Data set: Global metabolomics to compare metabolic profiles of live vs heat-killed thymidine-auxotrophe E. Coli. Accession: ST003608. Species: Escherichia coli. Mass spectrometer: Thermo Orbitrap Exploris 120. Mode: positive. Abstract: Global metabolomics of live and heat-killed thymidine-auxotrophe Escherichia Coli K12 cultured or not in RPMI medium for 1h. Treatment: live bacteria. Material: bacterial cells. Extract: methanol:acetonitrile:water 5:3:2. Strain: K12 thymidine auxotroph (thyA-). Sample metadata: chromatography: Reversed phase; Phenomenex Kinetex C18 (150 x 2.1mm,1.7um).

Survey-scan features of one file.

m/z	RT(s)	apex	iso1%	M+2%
154.990	55	6.6e5	-	-
70.013	56	2.5e5	-	-
590.115	56	4.5e4	23	-
119.029	56	4.2e4	-	-
118.528	56	3.7e5	-	-
172.977	56	6.8e5	-	-
100.014	57	1.1e5	-	-
153.998	57	4.0e4	-	-
132.102	57	6.2e5	-	-
259.894	57	3.4e4	-	-
81.521	58	6.7e5	-	-
68.993	58	2.3e5	-	-
101.509	58	9.8e4	-	-
181.996	58	8.0e4	-	-
351.041	58	3.3e4	-	-
202.078	58	8.3e5	-	-
403.030	58	3.8e4	-	-
97.515	59	6.1e5	-	-
172.977	59	5.6e5	-	-
98.016	59	3.7e4	-	-
101.012	59	3.6e4	-	-
119.029	59	3.3e4	-	-
100.510	59	5.2e5	-	-
176.972	59	2.3e5	-	-
194.118	59	3.7e4	-	-
113.964	59	1.1e6	-	-
159.969	59	6.1e5	-	-
87.004	59	5.5e5	-	-
82.537	60	5.3e5	-	-
112.018	60	4.8e5	-	-
102.034	60	4.6e5	-	-
101.012	60	3.6e4	-	-
156.991	61	6.7e4	-	-
97.515	61	6.4e5	-	-
70.013	61	2.3e5	-	-
159.969	61	6.4e5	-	-
90.009	61	4.0e5	-	-
115.964	61	8.0e4	-	-
158.003	62	2.5e5	-	-
102.536	62	4.3e4	-	-
105.520	62	3.6e4	-	-
202.078	62	8.7e5	-	-
141.114	62	5.6e5	-	-
82.537	62	5.2e5	-	-
112.520	62	4.5e4	-	-
111.020	63	1.1e6	-	-
102.034	63	4.7e5	-	-
82.022	63	3.5e4	-	-
111.020	63	1.2e6	-	-
186.956	63	3.2e5	-	-
282.910	63	5.4e4	-	-
105.016	64	7.1e4	-	-
172.991	64	3.4e4	-	-
166.086	64	2.7e5	-	-
68.993	64	2.3e5	-	-
112.520	64	4.3e4	-	-
87.004	64	4.8e5	-	-
97.515	65	6.2e5	-	-
141.114	65	5.8e5	-	-
100.510	65	5.5e5	-	-
81.521	65	7.1e5	-	-
166.086	65	4.3e5	-	-
119.029	65	4.3e4	-	-
143.959	65	3.4e4	-	-
118.528	66	3.7e5	-	-
119.536	66	3.3e5	-	-
83.039	66	3.6e4	-	-
82.537	66	5.6e5	-	-
102.034	66	4.5e5	-	-
70.013	66	2.1e5	-	-
120.037	66	3.8e4	-	-
100.510	66	6.3e5	-	-
181.996	66	8.5e4	-	-
112.520	67	3.5e4	-	-
115.964	67	9.0e4	-	-
186.956	67	3.5e5	5	-
68.994	67	2.4e5	-	-
158.961	67	1.0e6	-	-
97.515	67	6.3e5	-	-
112.018	67	4.3e5	-	-
201.008	67	3.0e5	7	-
148.019	67	3.9e4	-	-
143.959	67	3.5e4	-	-
202.078	68	8.5e5	-	-
100.510	68	5.9e5	-	-
158.003	68	2.6e5	-	-
90.507	69	3.2e5	-	-
119.536	69	2.9e5	-	-
195.993	69	2.0e5	-	-
129.979	69	3.3e4	-	-
202.078	69	8.8e5	-	-
97.515	69	6.4e5	-	-
100.510	69	6.2e5	-	-
73.532	69	1.1e5	-	-
87.004	69	5.6e5	-	-
181.996	69	9.2e4	-	-
224.076	69	5.3e4	-	-
111.020	69	1.0e6	-	-
102.034	69	4.6e5	-	-
166.086	69	4.2e5	-	-
148.977	69	1.2e5	-	-
112.018	70	4.2e5	-	-
219.019	70	5.7e4	-	-
109.515	70	4.1e4	-	-
186.956	70	3.6e5	-	-
68.993	70	2.4e5	-	-
166.086	71	4.6e5	-	-
70.013	71	2.3e5	-	-
176.972	71	2.7e5	-	-
158.003	71	2.7e5	6	-
199.988	71	1.8e5	-	-
179.493	71	5.3e4	-	-
82.537	71	5.3e5	-	-
186.956	72	3.9e5	-	-
176.972	72	2.6e5	-	-
119.029	72	3.9e4	-	-
158.961	72	1.1e6	-	-
141.114	72	6.0e5	-	-
102.034	72	4.1e5	-	-
143.959	72	4.3e4	-	-
111.020	73	1.0e6	-	-
80.049	73	5.3e4	-	-
158.003	73	2.6e5	-	-
195.993	73	2.0e5	-	-
82.537	74	5.1e5	-	-
112.520	74	4.1e4	-	-
159.965	74	4.0e4	-	-
82.022	74	3.8e4	-	-
119.029	74	3.7e4	-	-
90.507	74	2.9e5	-	-
176.013	74	6.9e4	-	-
101.012	74	4.1e4	-	-
143.959	74	3.6e4	-	-
68.994	74	2.2e5	-	-
102.034	74	4.0e5	-	-
111.020	75	9.7e5	-	-
139.982	75	3.5e4	-	-
202.078	75	8.8e5	-	-
70.013	75	2.3e5	-	-
269.284	75	3.8e4	-	-
158.003	76	2.7e5	-	-
90.507	76	2.8e5	-	-
83.037	76	5.4e4	-	-
97.515	76	6.0e5	-	-
68.993	76	2.1e5	-	-
156.966	76	6.7e4	-	-
176.972	77	2.7e5	-	-
119.086	77	1.7e5	-	-
87.081	77	9.0e4	-	-
101.096	77	8.6e4	-	-
158.961	77	1.1e6	-	-
159.969	77	6.7e5	-	-
171.993	77	1.8e5	-	-
125.986	77	1.5e5	13	-
145.035	77	4.1e4	-	-
143.959	77	3.9e4	-	-
184.961	77	3.4e4	-	-
202.078	77	8.6e5	-	-
161.970	77	4.5e4	-	-
113.964	77	1.2e6	-	-
87.004	77	5.9e5	-	-
70.013	77	2.5e5	-	-
241.884	77	3.4e4	-	-
81.521	78	7.0e5	-	-
100.510	78	6.1e5	-	-
71.029	78	3.9e4	-	-
98.016	78	4.0e4	-	-
119.029	78	3.8e4	-	-
236.939	78	3.4e4	-	-
115.076	78	3.3e4	-	-
141.114	78	5.7e5	-	-
249.957	78	3.8e4	-	-
97.515	79	6.3e5	-	-
113.964	79	1.1e6	-	-
202.078	79	8.6e5	-	-
91.028	79	9.1e4	-	-
111.020	79	9.0e5	-	-
68.993	79	1.9e5	-	-
170.488	79	8.4e4	19	-
195.993	79	1.9e5	-	-
130.967	79	1.2e5	-	-
82.537	80	5.5e5	-	-
119.536	80	2.1e5	-	-
120.081	80	8.4e4	-	-
150.014	80	3.5e4	-	-
158.003	80	2.6e5	-	-
166.086	80	7.0e5	10	-
141.114	80	5.8e5	-	-
102.034	80	3.7e5	-	-
79.018	80	3.5e5	-	-
68.994	80	2.4e5	-	-
86.006	80	3.5e4	-	-
119.536	81	3.1e5	-	-
112.520	81	3.8e4	-	-
111.550	81	9.5e4	-	-
276.897	81	7.0e4	-	-
155.003	81	6.5e4	-	-
186.956	81	3.7e5	-	-
143.997	81	7.3e4	-	-
141.114	82	5.8e5	-	-
70.013	82	2.5e5	-	-
102.034	82	4.3e5	-	-
88.023	82	6.4e4	-	-
81.521	82	6.5e5	-	-
101.012	82	3.3e4	-	-
99.531	83	2.8e5	-	-
112.520	83	4.0e4	-	-
113.964	83	1.1e6	-	-
158.003	83	2.5e5	5	-
90.507	83	2.6e5	-	-
143.959	83	3.7e4	-	-
119.029	83	3.4e4	-	-
186.131	84	7.1e4	-	-
252.071	84	4.9e4	-	-
97.515	84	5.9e5	-	-
158.003	84	2.6e5	-	-
195.993	85	2.1e5	-	-
97.515	86	5.7e5	-	-
102.034	86	4.1e5	-	-
176.972	86	2.5e5	-	-
100.510	86	6.0e5	-	-
113.964	86	1.1e6	-	-
202.078	86	8.6e5	-	-
81.521	86	6.7e5	-	-
186.956	86	3.6e5	-	-
112.520	86	4.0e4	-	-
68.993	86	2.1e5	-	-
154.967	86	1.1e5	-	-
143.959	87	5.1e4	-	-
267.268	87	4.1e4	-	-
181.996	88	6.7e4	-	-
202.016	89	5.0e4	-	-
112.520	89	4.0e4	-	-
120.037	89	3.4e4	-	-
97.515	89	5.9e5	-	-
68.993	90	1.8e5	-	-
119.029	90	4.0e4	-	-
141.114	90	5.4e5	-	-
102.034	90	3.9e5	-	-
200.972	90	3.3e5	-	-
442.428	90	3.4e4	-	-
210.024	90	3.3e4	-	-
181.996	90	6.9e4	-	-
98.016	91	3.4e4	-	-
102.034	91	4.1e5	-	-
68.994	91	2.0e5	-	-
91.028	91	8.3e4	-	-
110.542	91	6.6e4	-	-
70.013	91	2.1e5	-	-
417.928	91	3.4e4	-	-
158.003	91	2.0e5	-	-
118.528	92	3.6e5	-	-
99.513	92	1.2e6	-	-
442.651	92	4.2e4	-	-
141.114	93	5.6e5	-	-
70.013	93	1.8e5	-	-
101.012	93	3.5e4	-	-
119.536	94	2.6e5	-	-
224.989	94	4.2e4	-	-
495.979	94	3.5e4	-	-
186.956	94	3.7e5	-	-
113.964	94	1.1e6	-	-
158.003	94	2.1e5	-	-
182.029	94	7.7e4	-	-
202.078	95	8.7e5	-	-
497.731	95	4.2e4	-	-
97.515	95	5.9e5	-	-
118.528	95	3.0e5	-	-
440.871	96	3.6e4	-	-
176.972	96	2.6e5	-	-
158.961	96	9.4e5	-	-
111.021	96	8.9e5	-	-
186.956	96	4.0e5	-	-
241.216	96	4.7e4	-	-
142.117	97	4.9e4	-	-
157.974	97	4.8e4	-	-
201.973	97	3.5e4	-	-
81.521	97	5.3e5	-	-
182.962	97	7.2e4	-	-
204.967	97	7.1e4	-	-
331.916	97	4.0e4	-	-
329.160	98	5.3e4	-	-
113.964	98	1.2e6	-	-
87.004	98	4.9e5	-	-
220.118	98	2.6e5	12	-
304.892	98	7.6e4	-	-
119.029	98	4.8e4	-	-
141.114	98	6.5e5	-	-
90.507	98	2.2e5	-	-
119.536	99	3.0e5	-	-
181.996	99	7.3e4	-	-
194.118	99	2.0e5	-	-
112.520	99	4.6e4	-	-
102.128	99	1.7e5	-	-
796.634	100	7.7e5	105	-
814.941	100	2.0e5	-	-
815.276	100	1.3e5	-	-
210.112	100	7.4e4	-	-
357.628	100	1.0e5	38	-
598.229	100	3.9e4	-	-
90.009	100	4.0e5	-	-
344.582	100	4.2e4	-	-
120.037	100	3.3e4	-	-
828.611	100	5.8e5	111	-
608.481	100	1.7e5	-	-
817.964	100	1.7e5	113	-
90.109	100	1.7e5	-	-
90.071	100	1.5e5	-	-
608.230	100	1.4e5	111	-
90.146	100	1.1e5	-	-
846.583	100	5.9e4	120	-
835.938	100	5.7e4	160	-
823.287	100	5.2e4	-	-
827.945	100	4.6e4	-	-
173.078	100	3.4e4	-	-
178.123	101	3.5e4	-	-
842.614	101	2.8e5	102	-
831.968	101	1.1e5	79	-
618.983	101	1.0e5	-	-
618.733	101	8.8e4	-	-
770.789	101	4.3e4	-	-
141.114	101	6.8e5	-	-
343.212	101	1.1e5	-	-
280.097	101	5.0e4	-	-
815.644	101	5.0e4	-	-
294.863	101	4.0e4	-	-
97.515	101	8.3e5	-	-
869.749	101	7.6e4	100	-
856.618	101	6.4e4	128	-
120.037	101	4.2e4	-	-
98.016	101	3.8e4	-	-
838.644	102	3.2e5	107	-
195.123	102	1.2e5	-	-
781.292	102	9.9e4	51	-
781.041	102	9.4e4	103	-
217.105	102	8.5e4	-	-
365.625	102	7.7e4	-	-
192.138	102	7.0e4	-	-
318.166	102	5.1e4	-	-
101.012	102	3.4e4	-	-
153.139	102	3.6e5	10	-
365.587	102	1.2e5	-	-
730.168	102	6.3e4	-	-
417.549	102	4.4e4	-	-
791.794	102	1.7e5	87	-
791.543	102	1.1e5	149	-
392.547	102	7.1e4	-	-
884.756	102	6.9e4	-	-
122.097	102	6.0e4	-	-
805.524	102	4.9e4	-	-
239.149	103	3.8e5	12	-
885.425	103	1.2e5	49	-
885.759	103	9.2e4	134	-
261.131	103	8.7e4	-	-
256.176	103	8.0e4	-	-
98.016	103	4.7e4	-	-
69.045	103	4.6e4	-	-
229.155	103	4.5e4	-	-
94.546	103	3.4e4	-	-
146.118	103	2.4e5	-	-
802.297	103	1.6e5	-	-
802.046	103	1.1e5	103	-
188.071	103	6.5e4	-	-
675.326	103	3.3e5	66	-
261.145	103	2.0e5	-	-
205.097	103	7.4e4	-	-
99.081	103	4.6e4	-	-
300.202	103	4.3e5	15	-
283.175	103	2.4e5	15	-
167.999	103	8.7e4	-	-
305.157	103	7.5e4	-	-
117.960	103	5.4e4	-	-
457.112	103	5.1e4	-	-
314.181	104	7.6e4	-	-
140.951	104	5.4e4	-	-
143.107	104	4.6e4	-	-
319.136	104	4.0e4	-	-
125.964	104	3.6e4	-	-
295.129	104	1.7e5	-	-
142.962	104	5.4e4	-	-
174.128	104	4.9e4	-	-
155.991	104	4.6e4	-	-
344.228	104	5.8e5	16	-
180.102	104	2.6e5	-	-
327.201	104	1.2e5	-	-
396.903	104	6.8e4	-	-
757.562	104	5.1e4	-	-
358.207	104	1.3e5	-	-
158.986	104	7.2e4	-	-
119.030	104	6.1e4	-	-
386.874	104	6.0e4	-	-
105.520	104	5.8e4	-	-
291.145	105	1.2e6	-	-
974.790	105	6.1e5	-	-
388.254	105	5.4e5	-	-
974.490	105	1.4e5	-	-
183.986	105	6.5e4	-	-
305.899	105	6.2e4	-	-
225.110	105	6.0e4	-	-
114.964	105	5.4e4	-	-
